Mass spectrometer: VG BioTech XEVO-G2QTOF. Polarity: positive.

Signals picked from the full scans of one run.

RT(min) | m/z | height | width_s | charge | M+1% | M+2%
10.58 | 147.929 | 2.5e2 | 3 | - | - | -
10.58 | 149.933 | 2.2e2 | 3 | - | - | -
10.60 | 147.934 | 1.6e2 | 4 | - | - | -
10.61 | 160.983 | 1.7e2 | 3 | - | - | -
10.61 | 112.520 | 3.6e2 | 4 | - | - | -
10.61 | 267.264 | 1.4e2 | 2 | - | - | -
10.61 | 156.986 | 1.5e2 | 1 | - | - | -
10.61 | 131.529 | 1.5e2 | 3 | - | - | -
10.61 | 190.960 | 1.5e2 | 4 | - | - | -
10.62 | 256.916 | 2.7e2 | 4 | - | - | -
10.62 | 284.907 | 2.9e2 | 7 | - | - | -
10.62 | 284.265 | 2.0e2 | 3 | - | - | -
10.63 | 113.018 | 3.3e2 | 5 | - | - | -
10.63 | 149.930 | 1.7e2 | 3 | - | - | -
10.63 | 111.116 | 1.5e2 | 5 | - | - | -
10.63 | 255.230 | 2.2e2 | 1 | - | - | -
10.63 | 153.138 | 1.2e2 | 1 | - | - | -
10.64 | 171.151 | 1.5e2 | 5 | - | - | -
10.64 | 255.217 | 1.4e2 | 2 | - | - | -
10.65 | 165.982 | 1.9e2 | 4 | - | - | -
10.65 | 236.143 | 1.4e2 | 2 | - | - | -
10.65 | 137.964 | 1.2e2 | 2 | - | - | -
10.65 | 188.960 | 2.0e2 | 9 | - | - | -
10.66 | 178.992 | 1.8e2 | 2 | - | - | -
10.66 | 186.986 | 1.5e2 | 2 | - | - | -
10.66 | 147.930 | 1.4e2 | 2 | - | - | -
10.66 | 190.958 | 2.3e2 | 3 | - | - | -
10.67 | 131.535 | 2.0e2 | 2 | - | - | -
10.67 | 91.507 | 1.5e2 | 3 | - | - | -
10.67 | 279.233 | 1.7e2 | 1 | - | - | -
10.67 | 224.989 | 1.6e2 | 2 | - | - | -
10.67 | 297.243 | 1.2e2 | 4 | - | - | -
10.67 | 132.528 | 2.0e2 | 1 | - | - | -
10.67 | 255.226 | 1.5e2 | 2 | - | - | -
10.67 | 101.073 | 1.4e2 | 3 | - | - | -
10.68 | 182.960 | 3.3e2 | 1 | - | - | -
10.68 | 147.927 | 1.9e2 | 1 | - | - | -
10.68 | 313.909 | 1.3e2 | 1 | - | - | -
10.68 | 156.988 | 2.3e2 | 5 | - | - | -
10.68 | 256.915 | 1.6e2 | 2 | - | - | -
10.69 | 267.268 | 3.4e2 | 4 | - | - | -
10.69 | 149.020 | 1.3e2 | 1 | - | - | -
10.69 | 267.278 | 1.3e2 | 3 | - | - | -
10.69 | 207.158 | 1.3e2 | 1 | - | - | -
10.69 | 284.912 | 4.0e2 | 5 | - | - | -
10.69 | 153.136 | 1.2e2 | 2 | - | - | -
10.70 | 186.980 | 4.5e2 | 7 | - | - | -
10.70 | 223.990 | 3.6e2 | 3 | - | - | -
10.70 | 182.962 | 2.5e2 | 6 | - | - | -
10.71 | 85.077 | 2.3e2 | 5 | - | - | -
10.71 | 153.128 | 1.4e2 | 4 | - | - | -
10.71 | 132.529 | 1.3e2 | 2 | - | - | -
10.71 | 110.020 | 1.9e2 | 3 | - | - | -
10.71 | 255.234 | 1.9e2 | 1 | - | - | -
10.71 | 171.150 | 1.5e2 | 2 | - | - | -
10.72 | 112.518 | 3.8e2 | 6 | - | - | -
10.72 | 85.073 | 1.4e2 | 5 | - | - | -
10.72 | 91.502 | 3.5e2 | 1 | - | - | -
10.72 | 284.902 | 1.8e2 | 2 | - | - | -
10.73 | 113.017 | 3.7e2 | 5 | - | - | -
10.73 | 158.985 | 1.2e2 | 3 | - | - | -
10.73 | 99.513 | 1.2e2 | 1 | - | - | -
10.73 | 140.994 | 3.1e2 | 5 | - | - | -
10.73 | 286.914 | 1.3e2 | 3 | - | - | -
10.73 | 354.416 | 1.3e2 | 4 | - | - | -
10.74 | 131.533 | 3.1e2 | 6 | - | - | -
10.74 | 286.903 | 1.7e2 | 9 | - | - | -
10.74 | 163.037 | 1.5e2 | 2 | - | - | -
10.74 | 109.521 | 2.0e2 | 3 | - | - | -
10.75 | 163.040 | 2.0e2 | 5 | - | - | -
10.75 | 195.992 | 1.3e2 | 4 | - | - | -
10.75 | 160.982 | 1.7e2 | 7 | - | - | -
10.78 | 255.235 | 2.3e2 | 3 | - | - | -
10.78 | 297.241 | 1.2e2 | 3 | - | - | -
10.78 | 284.265 | 2.2e2 | 3 | - | - | -
10.78 | 110.017 | 1.4e2 | 3 | - | - | -
10.79 | 283.270 | 4.2e2 | 4 | - | - | -
10.79 | 354.410 | 2.0e2 | 1 | - | - | -
10.79 | 268.275 | 1.5e2 | 1 | - | - | -
10.80 | 188.954 | 2.0e2 | 2 | - | - | -
10.80 | 547.351 | 1.3e2 | 2 | - | - | -
10.81 | 188.957 | 3.0e2 | 2 | - | - | -
10.81 | 449.112 | 1.3e2 | 2 | - | - | -
10.82 | 452.397 | 1.8e2 | 3 | - | - | -
10.82 | 407.346 | 1.6e2 | 1 | - | - | -
10.83 | 251.187 | 1.2e2 | 2 | - | - | -
10.84 | 468.388 | 1.6e2 | 2 | - | - | -
10.84 | 301.216 | 1.5e2 | 1 | - | - | -
10.84 | 249.258 | 2.4e2 | 3 | - | - | -
10.85 | 275.258 | 2.2e2 | 6 | - | - | -
10.85 | 407.327 | 1.6e2 | 3 | - | - | -
10.85 | 295.223 | 1.6e2 | 4 | - | - | -
10.85 | 285.270 | 1.4e2 | 4 | - | - | -
10.85 | 401.269 | 1.2e2 | 2 | - | - | -
10.86 | 354.406 | 3.2e2 | 3 | - | - | -
10.86 | 263.235 | 2.3e2 | 2 | - | - | -
10.86 | 299.260 | 1.7e2 | 2 | - | - | -
10.86 | 811.517 | 1.2e2 | 9 | - | - | -
10.87 | 153.126 | 3.9e2 | 2 | - | - | -
10.87 | 223.986 | 3.7e2 | 3 | - | - | -
10.87 | 139.988 | 1.9e2 | 4 | - | - | -
10.87 | 95.085 | 1.7e2 | 15 | - | - | -
10.87 | 284.905 | 1.4e2 | 4 | - | - | -
10.87 | 101.060 | 1.3e2 | 5 | - | - | -
10.87 | 223.988 | 2.1e2 | 14 | - | - | -
10.87 | 255.205 | 2.0e2 | 3 | - | - | -
10.87 | 449.106 | 2.0e2 | 3 | - | - | -
10.87 | 614.471 | 1.9e2 | 2 | - | - | -
10.87 | 110.022 | 1.8e2 | 2 | - | - | -
10.87 | 163.037 | 1.6e2 | 8 | - | - | -
10.87 | 298.244 | 1.5e2 | 5 | - | - | -
10.87 | 424.357 | 1.4e2 | 5 | - | - | -
10.88 | 265.249 | 3.4e2 | 2 | - | - | -
10.88 | 178.946 | 2.3e2 | 4 | - | - | -
10.88 | 137.130 | 2.1e2 | 2 | - | - | -
10.88 | 237.225 | 1.3e2 | 3 | - | - | -
10.88 | 275.253 | 1.2e2 | 4 | - | - | -
10.89 | 227.202 | 3.5e2 | 4 | - | - | -
10.89 | 280.261 | 2.2e2 | 6 | - | - | -
10.89 | 767.484 | 2.1e2 | 2 | - | - | -
10.89 | 522.601 | 2.0e2 | 2 | - | - | -
10.89 | 466.389 | 1.6e2 | 5 | - | - | -
10.89 | 590.417 | 1.2e2 | 3 | - | - | -
10.89 | 279.232 | 4.1e2 | 17 | - | - | -
10.89 | 591.391 | 3.8e2 | 13 | - | - | -
10.89 | 422.391 | 3.7e2 | 3 | - | - | -
10.89 | 509.406 | 2.9e2 | 4 | - | - | -
10.89 | 746.554 | 2.8e2 | 11 | 1 | 47 | -
10.89 | 527.442 | 2.1e2 | 3 | - | - | -
10.89 | 790.608 | 1.9e2 | 5 | - | - | -
10.89 | 121.064 | 1.9e2 | 7 | - | - | -
10.89 | 182.193 | 1.5e2 | 5 | - | - | -
10.89 | 715.204 | 1.5e2 | 17 | - | - | -
10.89 | 97.101 | 1.3e2 | 6 | - | - | -
10.89 | 195.124 | 1.3e2 | 7 | - | - | -
10.90 | 465.377 | 3.4e2 | 8 | - | - | -
10.90 | 373.261 | 2.4e2 | 8 | - | - | -
10.90 | 253.219 | 2.3e2 | 7 | - | - | -
10.90 | 466.420 | 2.2e2 | 6 | - | - | -
10.90 | 228.233 | 1.6e2 | 9 | - | - | -
10.90 | 679.440 | 1.6e2 | 15 | - | - | -
10.90 | 639.172 | 1.3e2 | 7 | - | - | -
10.90 | 121.067 | 1.2e2 | 5 | - | - | -
10.90 | 487.357 | 1.2e2 | 6 | - | - | -
10.93 | 459.315 | 3.9e2 | 5 | - | - | -
10.93 | 466.408 | 3.8e2 | 8 | - | - | -
10.93 | 411.220 | 3.0e2 | 4 | - | - | -
10.93 | 702.530 | 2.7e2 | 9 | - | - | -
10.93 | 269.251 | 2.5e2 | 6 | - | - | -
10.93 | 235.204 | 2.4e2 | 4 | - | - | -
10.93 | 285.278 | 2.4e2 | 9 | - | - | -
10.93 | 282.284 | 2.2e2 | 5 | - | - | -
10.93 | 591.368 | 2.1e2 | 8 | - | - | -
10.93 | 423.385 | 1.9e2 | 7 | - | - | -
10.93 | 636.405 | 1.6e2 | 5 | - | - | -
10.93 | 198.185 | 1.4e2 | 5 | - | - | -
10.93 | 239.147 | 1.2e2 | 7 | - | - | -
10.94 | 109.101 | 3.4e2 | 6 | - | - | -
10.94 | 153.135 | 3.3e2 | 6 | - | - | -
10.94 | 394.352 | 3.1e2 | 5 | - | - | -
10.94 | 411.206 | 2.9e2 | 5 | - | - | -
10.94 | 702.545 | 2.9e2 | 19 | - | - | -
10.94 | 235.138 | 2.9e2 | 8 | - | - | -
10.94 | 527.430 | 2.8e2 | 8 | - | - | -
10.94 | 353.318 | 2.2e2 | 2 | - | - | -
10.94 | 767.491 | 2.0e2 | 10 | - | - | -
10.96 | 459.300 | 4.3e2 | 8 | - | - | -
10.96 | 265.255 | 4.0e2 | 8 | - | - | -
10.96 | 483.407 | 3.1e2 | 7 | - | - | -
10.96 | 635.414 | 3.1e2 | 9 | 1 | 38 | -
10.96 | 547.354 | 2.9e2 | 6 | 1 | 57 | -
10.96 | 123.117 | 2.1e2 | 9 | - | - | -
10.96 | 181.123 | 1.9e2 | 12 | - | - | -
10.96 | 510.432 | 1.7e2 | 7 | - | - | -
10.96 | 487.294 | 1.5e2 | 5 | - | - | -
10.96 | 460.312 | 1.2e2 | 9 | - | - | -
10.96 | 655.374 | 1.2e2 | 8 | - | - | -
10.97 | 235.134 | 2.2e2 | 21 | - | - | -
10.97 | 104.109 | 2.2e2 | 12 | - | - | -
10.97 | 592.387 | 1.8e2 | 6 | - | - | -
10.97 | 111.116 | 1.7e2 | 9 | - | - | -
10.97 | 354.419 | 1.7e2 | 6 | - | - | -
10.97 | 263.241 | 1.6e2 | 8 | - | - | -
10.97 | 150.028 | 1.6e2 | 4 | - | - | -
10.98 | 136.019 | 2.8e2 | 11 | - | - | -
10.98 | 254.152 | 2.8e2 | 8 | - | - | -
10.98 | 415.271 | 2.7e2 | 5 | - | - | -
10.98 | 151.095 | 2.4e2 | 15 | - | - | -
10.98 | 251.189 | 2.0e2 | 6 | - | - | -
10.98 | 241.217 | 1.9e2 | 6 | - | - | -
10.99 | 415.284 | 4.2e2 | 8 | - | - | -
10.99 | 282.250 | 3.2e2 | 7 | - | - | -
10.99 | 378.332 | 3.1e2 | 12 | - | - | -
10.99 | 746.570 | 2.9e2 | 15 | - | - | -
10.99 | 547.373 | 2.7e2 | 9 | - | - | -
10.99 | 242.288 | 1.7e2 | 7 | - | - | -
10.99 | 723.498 | 1.2e2 | 10 | - | - | -
11.00 | 282.254 | 4.1e2 | 5 | - | - | -
11.00 | 136.022 | 2.8e2 | 6 | - | - | -
11.00 | 549.179 | 1.9e2 | 3 | - | - | -
11.00 | 289.181 | 1.9e2 | 7 | - | - | -
11.00 | 195.116 | 1.8e2 | 5 | - | - | -
11.00 | 615.411 | 1.4e2 | 6 | - | - | -
11.01 | 279.091 | 3.3e2 | 11 | - | - | -
11.01 | 354.410 | 2.8e2 | 8 | - | - | -
11.01 | 309.225 | 2.3e2 | 15 | - | - | -
11.01 | 615.480 | 2.1e2 | 6 | - | - | -
11.01 | 279.159 | 1.7e2 | 13 | - | - | -
11.01 | 790.592 | 1.3e2 | 13 | - | - | -
11.01 | 133.086 | 1.2e2 | 9 | - | - | -
11.02 | 268.083 | 4.4e2 | 12 | - | - | -
11.02 | 570.467 | 3.6e2 | 7 | - | - | -
11.02 | 187.125 | 3.5e2 | 13 | - | - | -
11.02 | 333.303 | 3.0e2 | 7 | - | - | -
11.02 | 614.481 | 2.8e2 | 7 | - | - | -
11.02 | 595.277 | 2.7e2 | 7 | - | - | -
11.02 | 114.091 | 2.3e2 | 14 | - | - | -
11.02 | 658.516 | 2.1e2 | 10 | - | - | -
11.02 | 158.152 | 1.8e2 | 10 | - | - | -
11.02 | 392.293 | 1.6e2 | 9 | - | - | -
11.04 | 763.229 | 3.7e2 | 6 | - | - | -
11.04 | 184.986 | 1.9e2 | 15 | - | - | -
11.04 | 658.533 | 1.8e2 | 9 | - | - | -
11.04 | 100.076 | 1.5e2 | 12 | - | - | -
11.04 | 237.220 | 1.4e2 | 9 | - | - | -
11.07 | 251.183 | 2.6e2 | 6 | - | - | -
11.07 | 179.067 | 2.4e2 | 6 | - | - | -
11.07 | 343.231 | 2.2e2 | 7 | - | - | -
11.07 | 334.054 | 1.2e2 | 10 | - | - | -
11.09 | 391.280 | 4.1e2 | 14 | - | - | -
11.09 | 153.132 | 4.0e2 | 7 | - | - | -
11.09 | 236.141 | 3.7e2 | 7 | - | - | -
11.09 | 195.120 | 1.8e2 | 12 | - | - | -
11.10 | 79.024 | 1.9e2 | 7 | - | - | -
11.10 | 389.262 | 1.8e2 | 5 | - | - | -
11.10 | 151.101 | 1.4e2 | 6 | - | - | -
11.11 | 124.084 | 2.6e2 | 4 | - | - | -
11.11 | 245.114 | 2.2e2 | 9 | - | - | -
11.11 | 257.271 | 1.9e2 | 4 | - | - | -
11.11 | 170.093 | 1.7e2 | 4 | - | - | -
11.12 | 142.098 | 3.4e2 | 17 | - | - | -
11.12 | 293.218 | 2.0e2 | 7 | - | - | -
11.12 | 325.211 | 1.6e2 | 7 | - | - | -
11.12 | 659.520 | 1.3e2 | 16 | - | - | -
11.13 | 236.146 | 3.8e2 | 8 | - | - | -
11.13 | 187.128 | 3.2e2 | 10 | - | - | -
11.13 | 284.331 | 2.8e2 | 6 | - | - | -
11.13 | 182.189 | 2.3e2 | 13 | - | - | -
11.13 | 265.250 | 2.3e2 | 16 | - | - | -
11.13 | 169.084 | 1.6e2 | 9 | - | - | -
11.13 | 112.087 | 1.5e2 | 12 | - | - | -
11.13 | 130.124 | 1.4e2 | 27 | - | - | -
11.13 | 359.229 | 1.3e2 | 8 | - | - | -
11.13 | 275.201 | 1.3e2 | 17 | - | - | -
11.13 | 546.407 | 1.2e2 | 4 | - | - | -
11.14 | 345.255 | 1.2e2 | 3 | - | - | -
11.15 | 283.262 | 4.0e2 | 3 | - | - | -
11.15 | 391.288 | 3.3e2 | 5 | - | - | -
11.15 | 112.018 | 2.2e2 | 3 | - | - | -
11.15 | 459.317 | 1.7e2 | 7 | - | - | -
11.15 | 635.431 | 1.6e2 | 4 | - | - | -
11.16 | 267.263 | 4.1e2 | 3 | - | - | -
11.16 | 279.229 | 3.6e2 | 17 | - | - | -
11.16 | 268.089 | 1.8e2 | 2 | - | - | -
11.17 | 251.186 | 4.1e2 | 9 | - | - | -
11.17 | 293.211 | 3.3e2 | 17 | - | - | -
11.17 | 825.530 | 2.0e2 | 7 | - | - | -
11.17 | 716.554 | 1.9e2 | 5 | - | - | -
11.17 | 422.383 | 1.2e2 | 7 | - | - | -
11.18 | 737.487 | 1.4e2 | 10 | - | - | -
11.18 | 239.149 | 1.3e2 | 5 | - | - | -
11.20 | 561.382 | 2.0e2 | 12 | - | - | -
11.21 | 142.095 | 3.9e2 | 12 | - | - | -
11.21 | 628.497 | 3.7e2 | 2 | - | - | -
11.21 | 605.400 | 2.8e2 | 3 | - | - | -
11.21 | 102.073 | 2.0e2 | 10 | - | - | -
11.21 | 649.439 | 1.8e2 | 4 | - | - | -
11.22 | 295.211 | 1.3e2 | 11 | - | - | -
11.23 | 540.441 | 2.3e2 | 8 | - | - | -
11.23 | 598.634 | 1.7e2 | 6 | - | - | -
11.23 | 804.594 | 1.5e2 | 5 | - | - | -
11.23 | 482.397 | 1.4e2 | 3 | - | - | -
11.24 | 270.278 | 3.3e2 | 4 | - | - | -
11.24 | 452.396 | 2.9e2 | 4 | - | - | -
11.24 | 242.279 | 2.7e2 | 5 | - | - | -
11.24 | 289.143 | 2.3e2 | 7 | - | - | -
11.24 | 251.180 | 1.8e2 | 7 | - | - | -
11.24 | 415.282 | 1.5e2 | 3 | - | - | -
11.24 | 927.236 | 1.3e2 | 9 | - | - | -
11.24 | 311.223 | 1.2e2 | 8 | - | - | -
11.25 | 391.281 | 2.6e2 | 4 | - | - | -
11.25 | 584.468 | 2.0e2 | 8 | - | - | -
11.25 | 408.371 | 1.7e2 | 3 | - | - | -
11.25 | 635.416 | 1.5e2 | 8 | - | - | -
11.25 | 526.423 | 1.4e2 | 3 | - | - | -
11.25 | 347.320 | 1.4e2 | 3 | - | - | -
11.25 | 148.932 | 1.4e2 | 9 | - | - | -
11.25 | 351.193 | 1.2e2 | 4 | - | - | -
11.26 | 79.021 | 4.1e2 | 6 | - | - | -
11.26 | 496.418 | 2.5e2 | 3 | - | - | -
11.26 | 343.232 | 1.7e2 | 8 | - | - | -
11.26 | 473.330 | 1.4e2 | 5 | - | - | -
11.26 | 181.123 | 1.3e2 | 7 | - | - | -
11.26 | 245.119 | 3.4e2 | 4 | - | - | -
11.26 | 547.364 | 2.1e2 | 8 | - | - | -
11.26 | 605.414 | 1.8e2 | 9 | - | - | -
11.26 | 693.467 | 1.7e2 | 7 | - | - | -
11.26 | 236.967 | 1.5e2 | 3 | - | - | -
11.26 | 377.323 | 1.4e2 | 3 | - | - | -
11.26 | 336.046 | 1.3e2 | 10 | - | - | -
11.26 | 88.076 | 1.2e2 | 6 | - | - | -
11.27 | 236.142 | 3.7e2 | 5 | - | - | -
11.27 | 354.415 | 3.5e2 | 5 | - | - | -
11.27 | 289.139 | 2.3e2 | 2 | - | - | -
11.27 | 723.461 | 1.5e2 | 6 | - | - | -
11.27 | 354.286 | 1.3e2 | 9 | - | - | -
11.28 | 279.092 | 3.1e2 | 7 | - | - | -
11.28 | 242.287 | 2.8e2 | 8 | - | - | -
11.28 | 103.132 | 2.0e2 | 7 | - | - | -
11.28 | 473.315 | 1.8e2 | 3 | - | - | -
11.28 | 767.499 | 1.8e2 | 4 | - | - | -
11.28 | 855.542 | 1.3e2 | 6 | - | - | -
11.28 | 781.484 | 1.2e2 | 4 | - | - | -
11.28 | 130.121 | 1.2e2 | 9 | - | - | -
11.29 | 182.188 | 3.5e2 | 9 | - | - | -
11.29 | 170.097 | 3.4e2 | 12 | - | - | -
11.29 | 195.124 | 2.0e2 | 7 | - | - | -
11.29 | 293.215 | 1.5e2 | 5 | - | - | -
11.29 | 693.441 | 1.2e2 | 11 | - | - | -
11.30 | 207.162 | 2.8e2 | 5 | - | - | -
11.30 | 293.197 | 1.3e2 | 6 | - | - | -
11.31 | 235.187 | 3.0e2 | 6 | - | - | -
11.31 | 385.355 | 2.8e2 | 5 | - | - | -
11.31 | 391.292 | 1.7e2 | 4 | - | - | -
11.34 | 284.334 | 2.2e2 | 9 | - | - | -
11.34 | 103.955 | 1.6e2 | 18 | - | - | -
11.34 | 392.283 | 1.3e2 | 5 | - | - | -
11.34 | 369.205 | 1.3e2 | 7 | - | - | -
11.35 | 236.963 | 4.4e2 | 12 | - | - | -
11.35 | 347.181 | 2.2e2 | 6 | - | - | -
11.35 | 149.019 | 1.6e2 | 5 | - | - | -
11.35 | 399.198 | 1.6e2 | 5 | - | - | -
11.35 | 102.091 | 1.5e2 | 14 | - | - | -
11.36 | 354.404 | 4.1e2 | 7 | - | - | -
11.36 | 251.189 | 2.9e2 | 7 | - | - | -
11.36 | 363.162 | 2.4e2 | 5 | - | - | -
11.36 | 112.088 | 1.9e2 | 5 | - | - | -
11.36 | 326.384 | 1.7e2 | 3 | - | - | -
11.36 | 224.166 | 1.6e2 | 6 | - | - | -
11.36 | 169.085 | 1.6e2 | 5 | - | - | -
11.36 | 283.262 | 1.6e2 | 9 | - | - | -
11.36 | 60.045 | 1.3e2 | 5 | - | - | -
11.37 | 365.175 | 2.9e2 | 2 | - | - | -
11.38 | 284.325 | 1.8e2 | 13 | - | - | -
11.38 | 334.052 | 1.5e2 | 3 | - | - | -
11.39 | 236.142 | 3.5e2 | 7 | - | - | -
11.39 | 531.397 | 1.9e2 | 4 | - | - | -
11.39 | 473.316 | 1.6e2 | 3 | - | - | -
11.39 | 355.422 | 1.2e2 | 4 | - | - | -
11.40 | 142.100 | 2.9e2 | 9 | - | - | -
11.40 | 509.233 | 2.6e2 | 4 | - | - | -
11.40 | 793.245 | 2.1e2 | 17 | - | - | -
11.40 | 279.233 | 1.9e2 | 6 | - | - | -
11.40 | 293.212 | 1.3e2 | 8 | - | - | -
11.41 | 349.178 | 2.9e2 | 7 | - | - | -
11.41 | 297.241 | 2.0e2 | 5 | - | - | -
11.41 | 343.224 | 1.5e2 | 3 | - | - | -
11.41 | 279.092 | 3.0e2 | 6 | - | - | -
11.41 | 565.148 | 2.7e2 | 8 | - | - | -
11.41 | 171.157 | 1.9e2 | 7 | - | - | -
11.41 | 275.126 | 1.4e2 | 6 | - | - | -
11.42 | 339.347 | 3.5e2 | 5 | - | - | -
11.42 | 607.295 | 3.3e2 | 3 | - | - | -
11.42 | 111.021 | 2.0e2 | 11 | - | - | -
11.42 | 531.414 | 1.7e2 | 6 | - | - | -
11.42 | 251.198 | 1.4e2 | 7 | - | - | -
11.42 | 363.154 | 1.3e2 | 4 | - | - | -
11.42 | 136.020 | 1.3e2 | 7 | - | - | -
11.43 | 124.084 | 3.3e2 | 4 | - | - | -
11.43 | 279.097 | 2.9e2 | 9 | - | - | -
11.43 | 295.232 | 1.8e2 | 3 | - | - | -
11.43 | 234.958 | 1.7e2 | 7 | - | - | -
11.43 | 149.025 | 1.6e2 | 5 | - | - | -
11.43 | 145.987 | 1.4e2 | 2 | - | - | -
11.43 | 103.131 | 1.3e2 | 14 | - | - | -
11.43 | 282.225 | 1.2e2 | 7 | - | - | -
11.44 | 525.225 | 1.9e2 | 7 | - | - | -
11.44 | 353.213 | 1.4e2 | 6 | - | - | -
11.44 | 129.066 | 1.3e2 | 9 | - | - | -
11.44 | 60.046 | 1.2e2 | 3 | - | - | -
11.45 | 142.118 | 1.3e2 | 6 | - | - | -
11.45 | 323.129 | 1.2e2 | 5 | - | - | -
11.46 | 79.021 | 3.6e2 | 17 | - | - | -
11.46 | 422.297 | 2.2e2 | 5 | - | - | -
11.48 | 251.179 | 1.7e2 | 7 | - | - | -
11.48 | 112.085 | 1.7e2 | 6 | - | - | -
11.48 | 415.188 | 1.4e2 | 4 | - | - | -
11.50 | 310.314 | 3.5e2 | 4 | - | - | -
11.50 | 349.171 | 3.2e2 | 6 | - | - | -
11.50 | 436.346 | 3.0e2 | 4 | - | - | -
